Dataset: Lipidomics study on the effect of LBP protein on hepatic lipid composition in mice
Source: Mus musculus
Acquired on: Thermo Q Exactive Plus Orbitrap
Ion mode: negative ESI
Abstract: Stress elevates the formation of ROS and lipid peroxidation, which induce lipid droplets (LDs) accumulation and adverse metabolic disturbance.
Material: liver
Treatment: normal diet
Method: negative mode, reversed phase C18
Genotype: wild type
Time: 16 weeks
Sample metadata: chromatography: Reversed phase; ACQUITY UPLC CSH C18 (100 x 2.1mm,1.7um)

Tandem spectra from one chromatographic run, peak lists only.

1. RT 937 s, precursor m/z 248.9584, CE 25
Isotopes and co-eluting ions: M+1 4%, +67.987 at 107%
112.9837(100%) / 136.9079(3%) / 180.9111(4%)

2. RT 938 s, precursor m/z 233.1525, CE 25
97.0639(15%) / 99.9242(4%) / 100.9240(8%) / 115.9188(3%) / 116.9190(9%) / 117.9271(4%) / 126.9029(7%) / 136.9306(7%) / 145.9223(7%) / 159.0645(36%) / 164.9245(37%) / 176.9412(7%) / 188.9408(15%) / 233.1527(100%)

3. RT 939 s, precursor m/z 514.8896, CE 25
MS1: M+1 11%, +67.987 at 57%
78.6948(14%) / 81.4383(13%) / 86.5139(11%) / 89.3591(11%) / 114.4328(11%) / 117.6072(11%) / 136.5877(12%) / 174.9540(100%) / 213.5362(12%) / 227.3101(39%) / 237.7065(11%) / 242.9409(72%) / 286.4633(12%) / 301.5392(21%) / 310.8580(19%)

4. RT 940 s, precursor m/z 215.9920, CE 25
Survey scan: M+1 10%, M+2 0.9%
125.8716(1%) / 144.0071(2%) / 157.8613(1%) / 215.9916(100%)

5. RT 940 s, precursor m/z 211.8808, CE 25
126.9031(100%) / 211.8807(22%)

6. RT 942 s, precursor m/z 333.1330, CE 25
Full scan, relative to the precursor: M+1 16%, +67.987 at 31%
91.0887(2%) / 112.9836(9%) / 196.8821(4%) / 227.8051(6%) / 265.1461(100%)

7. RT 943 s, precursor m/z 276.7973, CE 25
126.9032(36%) / 276.7972(100%)

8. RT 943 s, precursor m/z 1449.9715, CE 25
78.9573(19%) / 110.9237(2%) / 149.9459(2%) / 152.9940(30%) / 158.9050(2%) / 228.9062(2%) / 279.2309(100%) / 280.2341(9%) / 281.2476(15%) / 415.2224(35%) / 416.2261(3%) / 417.2386(4%) / 433.2331(15%) / 505.4742(2%) / 630.7908(2%) / 695.4605(21%) / 696.4631(6%) / 697.4737(10%) / 833.4763(2%) / 1449.9641(7%)

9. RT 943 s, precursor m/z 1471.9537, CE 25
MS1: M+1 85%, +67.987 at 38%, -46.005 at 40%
152.9941(16%) / 197.1995(8%) / 279.2314(100%) / 281.2459(14%) / 415.2231(22%) / 550.7714(9%) / 663.3920(8%) / 770.5864(7%) / 853.4327(16%) / 855.4424(23%) / 1471.9324(26%)

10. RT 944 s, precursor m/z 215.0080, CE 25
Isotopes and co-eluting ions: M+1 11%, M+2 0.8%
215.0079(100%) / 215.0471(1%) / 215.0572(1%) / 215.1268(1%)

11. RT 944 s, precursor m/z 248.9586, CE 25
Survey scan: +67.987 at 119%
112.9838(100%) / 136.9078(4%) / 180.9108(4%) / 180.9712(2%)

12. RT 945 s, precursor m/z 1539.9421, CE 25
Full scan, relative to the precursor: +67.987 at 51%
75.6807(24%) / 76.2517(28%) / 87.6499(29%) / 93.5355(26%) / 134.8103(30%) / 137.9418(30%) / 229.5017(46%) / 279.2311(100%) / 306.7138(27%) / 415.2194(28%) / 477.2640(32%) / 791.4922(30%) / 805.9786(39%) / 1221.2916(31%) / 1471.9446(38%)

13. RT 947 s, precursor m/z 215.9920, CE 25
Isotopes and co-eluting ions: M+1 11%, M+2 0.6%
144.0073(3%) / 157.8615(1%) / 215.9915(100%)

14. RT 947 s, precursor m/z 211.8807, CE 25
126.9032(100%) / 211.8808(22%)

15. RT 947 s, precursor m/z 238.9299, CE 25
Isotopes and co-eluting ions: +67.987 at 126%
102.9550(100%) / 112.9838(9%) / 126.9033(18%) / 171.0100(5%) / 195.1370(8%) / 198.1040(3%) / 209.8464(3%) / 223.0264(5%)

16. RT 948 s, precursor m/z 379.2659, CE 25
146.9597(2%) / 168.0402(3%) / 174.9543(100%) / 184.8606(3%) / 227.0149(2%) / 229.9519(2%) / 242.9419(13%) / 260.1550(2%)

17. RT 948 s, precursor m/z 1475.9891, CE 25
78.9573(21%) / 96.9678(2%) / 152.9940(37%) / 239.8283(2%) / 256.8845(2%) / 279.2308(100%) / 280.2339(4%) / 281.2458(7%) / 305.2452(8%) / 307.2621(15%) / 415.2222(36%) / 433.2326(13%) / 441.2373(3%) / 485.4982(2%) / 511.2185(3%) / 695.4658(13%) / 697.4782(4%) / 721.4790(5%) / 723.4966(14%) / 1156.2653(2%) / 1475.9908(3%)

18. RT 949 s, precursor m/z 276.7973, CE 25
126.9032(41%) / 276.7972(100%)

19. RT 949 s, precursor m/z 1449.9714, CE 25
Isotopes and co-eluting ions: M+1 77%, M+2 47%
78.9573(20%) / 113.8449(5%) / 140.9641(4%) / 152.9941(39%) / 228.8855(5%) / 279.2311(100%) / 280.2353(12%) / 281.2485(16%) / 333.7869(5%) / 415.2220(35%) / 433.2351(14%) / 695.4622(20%) / 696.4677(8%) / 697.4771(11%) / 929.8070(5%)

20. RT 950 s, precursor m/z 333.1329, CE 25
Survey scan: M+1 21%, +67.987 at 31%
112.9836(10%) / 196.8826(5%) / 265.1461(100%) / 265.1792(3%) / 333.1286(2%)

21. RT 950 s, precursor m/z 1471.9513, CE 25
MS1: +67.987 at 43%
85.0161(20%) / 155.0643(21%) / 162.9114(19%) / 168.0167(24%) / 200.1094(20%) / 205.0579(20%) / 227.7908(41%) / 227.8156(46%) / 245.1133(21%) / 279.2326(100%) / 415.2199(23%) / 853.4369(25%) / 1077.1671(21%) / 1133.2091(24%)

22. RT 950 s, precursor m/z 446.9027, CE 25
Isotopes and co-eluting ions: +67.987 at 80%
126.9036(30%) / 174.9541(100%) / 219.7771(6%) / 242.9422(38%) / 253.0710(6%) / 318.6983(6%)

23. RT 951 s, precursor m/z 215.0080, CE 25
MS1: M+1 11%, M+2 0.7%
214.9591(1%) / 215.0079(100%) / 215.0471(1%) / 215.0568(1%)

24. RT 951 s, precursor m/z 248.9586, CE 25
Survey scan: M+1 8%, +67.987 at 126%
112.9838(100%) / 136.9082(4%) / 180.9106(3%)

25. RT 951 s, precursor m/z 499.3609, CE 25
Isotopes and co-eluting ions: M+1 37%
125.0953(92%) / 126.0487(6%) / 126.9031(9%) / 158.9770(14%) / 170.9451(7%) / 187.0951(47%) / 188.8502(8%) / 226.9644(12%) / 243.1216(45%) / 255.2312(100%) / 261.1324(47%) / 294.8824(12%) / 499.3642(57%)

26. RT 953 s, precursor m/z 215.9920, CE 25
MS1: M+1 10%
125.8713(1%) / 144.0072(2%) / 157.8611(1%) / 215.9919(100%)

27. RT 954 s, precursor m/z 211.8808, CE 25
126.9032(100%) / 211.8806(23%)

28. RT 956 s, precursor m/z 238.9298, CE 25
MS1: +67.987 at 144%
82.9946(3%) / 102.9550(100%) / 112.9841(9%) / 126.9030(16%) / 140.0873(3%) / 171.0100(4%) / 195.1376(9%) / 223.0248(12%)

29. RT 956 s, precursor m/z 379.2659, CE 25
146.9597(5%) / 174.9542(100%) / 184.8620(2%) / 242.9409(11%)

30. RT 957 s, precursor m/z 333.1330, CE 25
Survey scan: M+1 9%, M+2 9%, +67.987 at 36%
87.0442(2%) / 112.9839(9%) / 196.8827(4%) / 265.1460(100%) / 265.1790(4%) / 279.0572(2%)
